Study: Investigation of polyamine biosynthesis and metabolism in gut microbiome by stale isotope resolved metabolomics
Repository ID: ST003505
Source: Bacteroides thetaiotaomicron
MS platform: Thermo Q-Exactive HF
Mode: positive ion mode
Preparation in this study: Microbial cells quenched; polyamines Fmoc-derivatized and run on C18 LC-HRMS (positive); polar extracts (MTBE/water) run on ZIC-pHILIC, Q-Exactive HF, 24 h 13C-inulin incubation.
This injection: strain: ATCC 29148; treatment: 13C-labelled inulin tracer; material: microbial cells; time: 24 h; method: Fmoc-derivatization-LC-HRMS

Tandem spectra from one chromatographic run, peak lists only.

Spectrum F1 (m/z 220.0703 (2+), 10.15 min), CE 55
**big peaks (25-100%)** 179.0860 192.0334 178.0780 210.0441
**mid-size peaks (5-25%)** 180.0893 194.0492 193.0369 212.0596 233.0601
**small peaks (0-5%)** 183.0332 107.0860 95.0861 203.4609 121.0651 81.0706 91.0548 121.1015 105.0704 201.0437 203.1430 93.0706 181.0177 145.1017 119.0861 56.9657 211.0479 133.1015 69.0707

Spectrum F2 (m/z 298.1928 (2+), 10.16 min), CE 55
**big peaks (25-100%)** 56.9657 179.0860 81.0706 95.0862 93.0705 107.0862 109.1016
**mid-size peaks (5-25%)** 178.0775 97.9920 69.0708 145.1015 119.0860 116.0024 105.0705 121.1017 67.0551 91.0550 135.1171 55.0551 133.1015 159.1172 147.1170 57.0708 131.0858 187.1485 149.1334 86.0607 79.0551

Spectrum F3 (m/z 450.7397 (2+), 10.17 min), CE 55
**big peaks (25-100%)** 179.0859 178.0780
**mid-size peaks (5-25%)** 222.0441 180.0891 178.0542 240.0546
**small peaks (0-5%)** 176.0384 196.0650 204.0334 245.0605 165.0703

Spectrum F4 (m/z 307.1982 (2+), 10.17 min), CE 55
**big peaks (25-100%)** 194.1178 192.1386 164.1075 179.0858 202.0991 107.0496 304.8727 178.0779 56.9656 57.0708
**mid-size peaks (5-25%)** 81.0706 163.1120 95.0862 80.0503 107.0861 195.1213 71.0863 113.9643 105.0706 145.0503 123.1174 340.2537 119.0860 250.1810 165.1280 97.1019 69.0707 339.0107

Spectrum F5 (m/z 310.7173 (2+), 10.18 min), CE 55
**big peaks (25-100%)** 100.0249 179.0858 107.0860 95.0862 123.0407 109.1017 81.0706 93.0705 178.0780 69.0707
**mid-size peaks (5-25%)** 118.0354 121.1015 119.0860 105.0703 135.1171 133.1012 145.1012 159.1168 147.1171 149.0601 123.1172 67.0551 141.0509 82.0146 157.1019 91.0549 173.1329 83.0863

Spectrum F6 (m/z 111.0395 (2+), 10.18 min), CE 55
**big peaks (25-100%)** 202.7221 88.0050 70.9426
**mid-size peaks (5-25%)** 105.5365 115.9646 96.5313 81.2230 97.0101 70.0662 162.6547 102.5044 77.5434 77.6518 63.4287 52.1253 124.0659 51.1149 68.6651 69.7118 71.5383

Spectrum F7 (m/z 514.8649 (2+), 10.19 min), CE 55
**big peaks (25-100%)** 179.0859 531.3358 107.0860 513.3256 93.0705 95.0861 109.1017 501.3263 121.1016 119.0858 135.1169 81.0706 495.3158 178.0782 147.1171 133.1014 105.0704 145.1014
**mid-size peaks (5-25%)** 161.1327 532.3389 483.3151 159.1172 201.1640 173.1328 79.0549 549.3489 497.2949 554.3526

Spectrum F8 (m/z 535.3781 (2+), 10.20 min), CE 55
**big peaks (25-100%)** 179.0858 531.3361 513.3256 95.0861 107.0861 501.3253 178.0780 93.0705 109.1016
**mid-size peaks (5-25%)** 532.3395 121.1015 495.3143 119.0858 135.1171 133.1016 147.1169 81.0706 483.3142 105.0704 145.1015 159.1174 554.3529 161.1326 173.1328 514.3299 201.1640 91.0548 123.1171

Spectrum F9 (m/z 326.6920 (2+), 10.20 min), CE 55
**big peaks (25-100%)** 113.9641 131.9743 95.0860 107.0859 81.0706 109.1017
**mid-size peaks (5-25%)** 121.1016 179.0863 159.1172 72.9379 119.0857 180.0894 93.0704 154.9903 133.1013 105.0703 145.1013 147.1171 173.1326 123.1171 178.0777 304.8790 69.0708 90.9482 204.0721 67.0550 112.9670 135.1171

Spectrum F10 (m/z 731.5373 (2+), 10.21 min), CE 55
**big peaks (25-100%)** 531.3360 513.3259 501.3251 107.0860 495.3148 179.0859 119.0859
**mid-size peaks (5-25%)** 159.1170 121.1015 532.3403 109.1016 133.1014 147.1170 145.1015 549.3464 483.3155 554.3547 105.0703 514.3292 173.1327 161.1326 178.0777 135.1169 201.1640 536.3411 175.1485 187.1485 485.3469

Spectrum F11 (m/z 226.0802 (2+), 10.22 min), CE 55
**big peaks (25-100%)** 179.0857 178.0776 56.9656 222.0439 203.1205 171.1172 304.8820 204.0339 84.9604 206.0663 180.0893 209.1291
**mid-size peaks (5-25%)** 203.1319 81.0705 143.0856 181.0653 69.0706 184.1003 134.0968 105.0704 169.1016 67.0551 84.0814 145.1010 157.1018 71.2739 261.8656 133.1013

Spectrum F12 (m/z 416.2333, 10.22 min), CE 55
**big peaks (25-100%)** 179.0858 178.0779
**mid-size peaks (5-25%)** 119.0859 177.1388 180.0891
**small peaks (0-5%)** 122.0842 120.0893 139.0868 135.0920 344.1199 91.0548

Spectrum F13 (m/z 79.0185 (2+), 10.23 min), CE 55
**big peaks (25-100%)** 95.0496 56.9658 113.9644 72.9381
**mid-size peaks (5-25%)** 105.0455 53.0032 63.9986 91.6629 60.0454 68.3877 61.8101 70.1476 76.7678 76.5160 68.3906 116.0511 79.0222 71.0982 133.9753 130.4772 51.7598 58.4611 65.7264 56.2751 60.3389

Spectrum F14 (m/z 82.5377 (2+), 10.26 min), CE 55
**big peaks (25-100%)** 56.9657
**mid-size peaks (5-25%)** 71.0298 67.5107 56.0503 55.0550 100.0248 76.5159 58.5054 80.0350 88.0238 79.0186 72.0286
**small peaks (0-5%)** 60.9585 62.0247 80.9798 77.6035 74.3485 71.5303 127.0826 80.9102 71.3523 71.0279 146.5102 112.7599 88.4315 134.0512 99.6913 65.8883

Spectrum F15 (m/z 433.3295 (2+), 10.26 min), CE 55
**big peaks (25-100%)** 179.0858 178.0779 102.0918 311.2945
**mid-size peaks (5-25%)** 81.0706 123.1171 145.0497 202.6388 216.1230 84.0815 159.0654 99.0447 304.8747 180.0889 202.1075 115.0394 312.2978 95.0860 165.0699 67.0550
**small peaks (0-5%)** 368.3524 62.0607 164.0589 280.2207 77.1676 80.5601 189.0436 63.8815

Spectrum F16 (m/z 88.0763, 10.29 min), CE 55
**big peaks (25-100%)** 88.0763
**small peaks (0-5%)** 61.0115 77.0861 70.0660

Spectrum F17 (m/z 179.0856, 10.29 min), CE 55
**big peaks (25-100%)** 179.0859
**small peaks (0-5%)** 177.0704

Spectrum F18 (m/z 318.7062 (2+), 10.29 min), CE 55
**big peaks (25-100%)** 56.9656 97.9919
**mid-size peaks (5-25%)** 95.0862 107.0860 93.0705 81.0706 109.1016 230.1505 119.0857 121.1016 133.1015 145.1016 67.0550 105.0702 116.0022 135.1170 123.1170 69.0706 239.1556 147.1170 159.1171 161.1326 179.0858 157.1012 131.0858 91.0548 173.1326
**small peaks (0-5%)** 178.0779

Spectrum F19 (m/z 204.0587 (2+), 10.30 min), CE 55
**big peaks (25-100%)** 179.0859 178.0780 89.0426 273.0435 241.0538 56.9656
**mid-size peaks (5-25%)** 61.0115 95.0860 259.0646 105.0704 133.1013 119.0858 147.1170 180.0891 255.0327 149.0238 87.0269 180.0368 291.0543 107.0861 146.0602 121.1017 113.9642 274.0468 81.0706 109.1016 85.9921 162.0264

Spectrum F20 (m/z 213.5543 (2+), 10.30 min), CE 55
**big peaks (25-100%)** 179.0862 178.0780 222.0441
**mid-size peaks (5-25%)** 180.0892 56.9656 204.0336 84.9604 240.0541 171.1169 245.0599 157.1013 165.0701 143.0857 166.0781
**small peaks (0-5%)** 227.0489 223.0477 69.0705 156.0934 107.0494 304.8789 88.0762 89.0427 90.9483 304.8623 208.0641 102.9708 185.1333 177.0225

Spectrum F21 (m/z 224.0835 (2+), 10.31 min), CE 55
**big peaks (25-100%)** 179.0859 178.0779 56.9656
**mid-size peaks (5-25%)** 89.0426 93.0705 273.0439 241.0537 180.0891 155.9750 255.0334 202.0752 84.9604 121.0653 165.0549 79.0550
**small peaks (0-5%)** 259.0645 162.0263 174.0802 61.0115 291.0539 180.0577 91.0548 177.9567 227.0225 207.0685 119.0498 149.0235 58.0660

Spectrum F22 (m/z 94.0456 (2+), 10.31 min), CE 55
**big peaks (25-100%)** 91.0549 67.0551 148.9688 71.0299 130.9584 105.0452 91.0018 53.0395 121.9582
**mid-size peaks (5-25%)** 77.0394 55.0551 150.9663 82.5378 171.9852 72.0287 80.0351 104.3413 92.0582 75.3468 68.0933 60.8872 56.8614 68.1811 53.8158 68.3459 110.3690 90.1684 71.2326

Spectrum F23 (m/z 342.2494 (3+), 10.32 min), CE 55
**big peaks (25-100%)** 120.0579 123.1172 81.0706 283.2634 202.1076 145.0497 102.0918 84.0815
**mid-size peaks (5-25%)** 88.0222 179.0858 191.1434 95.0862 122.0549 340.3215 119.9941 193.0890 135.9889 80.0269 104.9082 93.0704 105.0704 149.0599 107.0859 119.0859 304.8733 79.0549 284.2670 135.1171

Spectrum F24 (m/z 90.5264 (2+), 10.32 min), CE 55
**big peaks (25-100%)** 113.9641 87.0046 115.9647 72.0452 131.9746
**mid-size peaks (5-25%)** 72.9380 65.0394 56.9657 116.9723 76.5160 61.0115 117.9600 98.5125 88.0050 97.0102 108.9588 61.0393 71.4928 86.9479 133.0064 122.5584 75.9794 107.3064
**small peaks (0-5%)** 74.3676 104.9632 111.8275 51.0905 123.2617

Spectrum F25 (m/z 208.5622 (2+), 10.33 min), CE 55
**big peaks (25-100%)** 181.0650 179.0859 178.0780 153.0701
**mid-size peaks (5-25%)** 172.0283 154.0179 152.0621 56.9656 165.0701 190.0389 107.0497 180.0895
**small peaks (0-5%)** 117.9600 149.0598 195.0445 70.0660 180.0811 121.0652 192.0333 148.1206 188.0237 81.0706 93.0706 241.0534 123.9738

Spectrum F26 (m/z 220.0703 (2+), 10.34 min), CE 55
**big peaks (25-100%)** 179.0859 192.0334 178.0779 210.0440
**mid-size peaks (5-25%)** 180.0891 194.0491 107.0860 212.0595 93.0704 95.0861 203.1434 56.9656 159.1170 81.0706
**small peaks (0-5%)** 121.1016 201.0435 193.0370 183.0333 233.0602 105.0703 145.1015 135.1170 91.0550 121.0651 211.0475 133.1015 181.0175 201.1640

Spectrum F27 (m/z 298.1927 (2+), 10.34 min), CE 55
**big peaks (25-100%)** 56.9657 179.0865 81.0706 95.0862
**mid-size peaks (5-25%)** 107.0860 93.0704 67.0550 178.0780 119.0859 145.1015 109.1017 57.0708 105.0703 121.1014 180.0891 147.1170 69.0706 135.1170 97.9920 133.1016 79.0547 55.0551 131.0856 130.0656 116.0022 159.1171 165.0697 60.8927

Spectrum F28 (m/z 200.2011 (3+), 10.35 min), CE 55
**big peaks (25-100%)** 200.2011 179.0859 178.0780 192.0333
**mid-size peaks (5-25%)** 88.0764 210.0437 102.0919 57.0707 131.9745 159.1172 145.1013 204.4224 180.0893 74.0607 116.1073 304.8688 131.0857 193.0370 149.9849 74.0971 115.9796 157.1015
**small peaks (0-5%)** 55.0550 69.0706 56.9656 183.0329 71.0862 233.0601

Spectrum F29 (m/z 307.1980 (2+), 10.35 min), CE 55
**big peaks (25-100%)** 179.0858 178.0780 340.2529 192.1386
**mid-size peaks (5-25%)** 81.0706 194.1183 164.1073 56.9657 165.1277 109.0654 57.0708 95.0862 74.0440 304.8676 208.1328 120.0580 93.0705 109.1017 113.9640 520.6276 107.0861 107.0500 121.1018 55.0552 208.1426 433.9821 121.3185 94.0219

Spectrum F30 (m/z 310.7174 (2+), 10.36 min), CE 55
**big peaks (25-100%)** 179.0858 100.0249 95.0861 123.0406 107.0860 178.0780 81.0705 203.2054
**mid-size peaks (5-25%)** 109.1016 93.0704 118.0352 69.0706 119.0859 67.0550 149.0599 121.1014 133.1014 304.8631 105.0702 56.9656 135.1170 145.1013 91.0549 55.0551 82.0145 79.0549 123.1172 304.8841

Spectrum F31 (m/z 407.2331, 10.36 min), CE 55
**big peaks (25-100%)** 179.0858 178.0779 70.0659
**mid-size peaks (5-25%)** 180.0892 241.0536 56.9657 273.0435 274.0469
**small peaks (0-5%)** 165.0703 242.0576 81.0705 276.9730 289.2183 375.0390 77.0967

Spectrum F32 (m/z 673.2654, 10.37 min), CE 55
**big peaks (25-100%)** 179.0858 178.0779
**mid-size peaks (5-25%)** 180.0891 114.0666

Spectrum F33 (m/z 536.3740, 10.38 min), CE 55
**big peaks (25-100%)** 179.0858 178.0779
**mid-size peaks (5-25%)** 180.0891
**small peaks (0-5%)** 56.9657 95.0862 284.2954 56.0503 107.0860 81.0705 57.0708 105.0704 109.1016

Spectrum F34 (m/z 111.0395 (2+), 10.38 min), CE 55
**big peaks (25-100%)** 204.6834 70.9426 97.0101 88.0049 63.3075 114.3719 71.5084
**mid-size peaks (5-25%)** 71.4278 65.3650 71.3823 73.7239 71.4456 96.5314 63.2547 181.9186 68.5974 74.2439 88.3944 50.0189

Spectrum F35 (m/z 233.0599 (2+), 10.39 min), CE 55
**big peaks (25-100%)** 179.0859 178.0779
**mid-size peaks (5-25%)** 180.0891 222.0438 165.0701 130.0653 56.9656 273.0433
**small peaks (0-5%)** 55.0551 204.0335 243.0448 241.0163 107.0496 205.6189 261.0547 241.0542 304.8713 239.0156 174.1281 145.1017 83.0861 95.0860 105.0702 107.0856 181.0927 255.0322

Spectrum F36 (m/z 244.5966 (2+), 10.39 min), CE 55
**big peaks (25-100%)** 179.0858 178.0779 56.9656
**mid-size peaks (5-25%)** 180.0890 202.0752 174.0803 120.0811
**small peaks (0-5%)** 184.0646 172.0644 70.0658 220.0859 203.2458 192.0908 154.0739 173.1325 156.0699 203.0788

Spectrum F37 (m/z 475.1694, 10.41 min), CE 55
**big peaks (25-100%)** 179.0858 178.0779 210.0586
**mid-size peaks (5-25%)** 180.0891 119.0860 164.0528
**small peaks (0-5%)** 165.0705 222.0586 207.1996 304.8730 251.0851

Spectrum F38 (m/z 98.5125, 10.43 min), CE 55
**big peaks (25-100%)** 56.9656 56.9431
**mid-size peaks (5-25%)** 72.9380 57.9357 62.9909 77.1006

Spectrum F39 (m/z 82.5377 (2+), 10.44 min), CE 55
**big peaks (25-100%)** 56.9656 71.0299
**mid-size peaks (5-25%)** 56.0504 55.0551 67.5106 80.0351 76.5160 100.0250 82.5379 88.0239 79.0187
**small peaks (0-5%)** 60.9586 74.3002 71.5303 77.7862 70.0133 71.4460 67.6133 71.5048 56.8611 68.8285 95.7268 108.2127 60.4609 91.7229 58.8070 68.6679 71.3506

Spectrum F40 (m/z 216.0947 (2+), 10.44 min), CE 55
**big peaks (25-100%)** 138.9947 179.0858 178.0780 105.0340
**mid-size peaks (5-25%)** 174.0979 186.0976 180.0890 156.0870 56.9656 145.1011 141.9950
**small peaks (0-5%)** 207.8196 159.1169 173.1321 91.0548 129.0099 71.3210 68.4959 176.1134 207.8097 65.8760 65.8376 71.3647 242.1502 203.6271 345.8131 309.0014 143.0858

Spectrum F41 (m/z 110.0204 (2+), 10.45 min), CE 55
**big peaks (25-100%)** 203.4516 67.0551 105.0037 86.9933 100.0247 68.9529 81.0706 71.4380
**mid-size peaks (5-25%)** 69.0455 71.5287 68.0502 65.4685 74.4149 90.5408 102.1756 79.2587 167.7901 194.9688 68.6096 152.1051 160.0816 153.8923 175.1642 62.1651 133.4996 61.0907 65.1642 77.6140

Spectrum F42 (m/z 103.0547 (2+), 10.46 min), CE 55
**big peaks (25-100%)** 62.9299 103.0547 95.0497
**mid-size peaks (5-25%)** 97.0082 121.9665 74.0971 62.0244 58.0659 120.0237 53.0394 105.0453 78.9976
**small peaks (0-5%)** 56.9657 144.9823 74.0607 68.3118 77.3033 88.3050 75.7307 180.8476 164.6405 73.9645 88.5396 100.7586

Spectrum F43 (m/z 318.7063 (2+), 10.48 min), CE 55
**big peaks (25-100%)** 56.9656 81.0706
**mid-size peaks (5-25%)** 97.9919 107.0860 95.0861 109.1017 93.0705 179.0861 121.1016 178.0780 116.0023 69.0707 119.0860 67.0550 135.1171 159.1170 133.1015 145.1013 147.1170 230.1502 161.1328 105.0704 239.1560 173.1328 161.0488 123.1171 201.1637 91.0549

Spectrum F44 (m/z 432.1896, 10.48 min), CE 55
**big peaks (25-100%)** 179.0859 178.0779
**mid-size peaks (5-25%)** 180.0889 210.1215 165.0702 119.0860 272.0919
**small peaks (0-5%)** 208.7905 81.0708 60.9604 97.9614 130.8470 292.8566 374.9884

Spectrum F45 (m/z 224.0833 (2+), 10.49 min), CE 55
**big peaks (25-100%)** 179.0858 178.0778 56.9656
**mid-size peaks (5-25%)** 180.0890 93.0705 202.0750 155.9749 130.0654 174.0805
**small peaks (0-5%)** 121.0648 89.0427 273.0435 172.0643 177.9566 84.9602 241.0537 165.0547 192.0908 132.9588 206.4466 79.0548 95.0496 91.0548 304.8698

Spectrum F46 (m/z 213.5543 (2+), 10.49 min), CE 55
**big peaks (25-100%)** 179.0860 178.0779 222.0440
**mid-size peaks (5-25%)** 56.9656 84.9603 180.0891 304.8704 204.0332 223.0470 240.0545
**small peaks (0-5%)** 141.0701 165.0701 102.9707 139.0028 107.0498 71.1261 190.0024 245.0600 57.0707 88.0762 279.1113 77.2966 81.0705 85.9183 86.0865 91.0547 80.5753 68.2706

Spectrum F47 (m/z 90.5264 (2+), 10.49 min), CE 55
**big peaks (25-100%)** 113.9642 87.0047 131.9745 115.9644
**mid-size peaks (5-25%)** 72.9379 116.9721 88.0049 65.0394 154.9907 72.0453 56.9656 117.9600 98.5125 133.9749 108.9588 65.7056
**small peaks (0-5%)** 60.8342 65.7003 84.4063 71.2012 68.9527 156.7995 87.5063 50.4823 54.4891 60.7416 71.2176 105.9365

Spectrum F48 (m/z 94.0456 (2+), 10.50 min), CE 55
**big peaks (25-100%)** 148.9690 67.0550 130.9586 91.0549 71.0298 91.0018 121.9582 150.9660 105.0453 53.0395 171.9855 80.0351 82.5379
**mid-size peaks (5-25%)** 102.5095 77.0394 90.5315 96.9939 74.2419 80.9323 77.4490 77.4971 132.9554 77.1359 53.1766 65.7476 151.8046 68.4254 68.3503

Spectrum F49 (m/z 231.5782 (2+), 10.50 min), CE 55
**big peaks (25-100%)** 179.0859 215.0493 178.0779
**mid-size peaks (5-25%)** 180.0890 217.0650 206.0490 216.0529 144.0809
**small peaks (0-5%)** 256.0761 235.0759 261.0549 188.0384 56.9656 84.9604 273.0437 220.0286 241.0541

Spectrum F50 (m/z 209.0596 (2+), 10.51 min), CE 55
**big peaks (25-100%)** 181.0649 179.0860 178.0779 172.0283
**mid-size peaks (5-25%)** 153.0701 209.0599 154.0176 56.9656 180.0890 190.0390 120.0810 117.9597 182.0683 192.0333 152.0622 165.0700 107.0496
**small peaks (0-5%)** 188.0231 136.0071 195.0443 70.0659 206.0343 67.0550 174.0981 273.0435 55.0551 177.0337 81.0706

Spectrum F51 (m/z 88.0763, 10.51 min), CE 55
**big peaks (25-100%)** 88.0763
**small peaks (0-5%)** 70.0659 61.0115
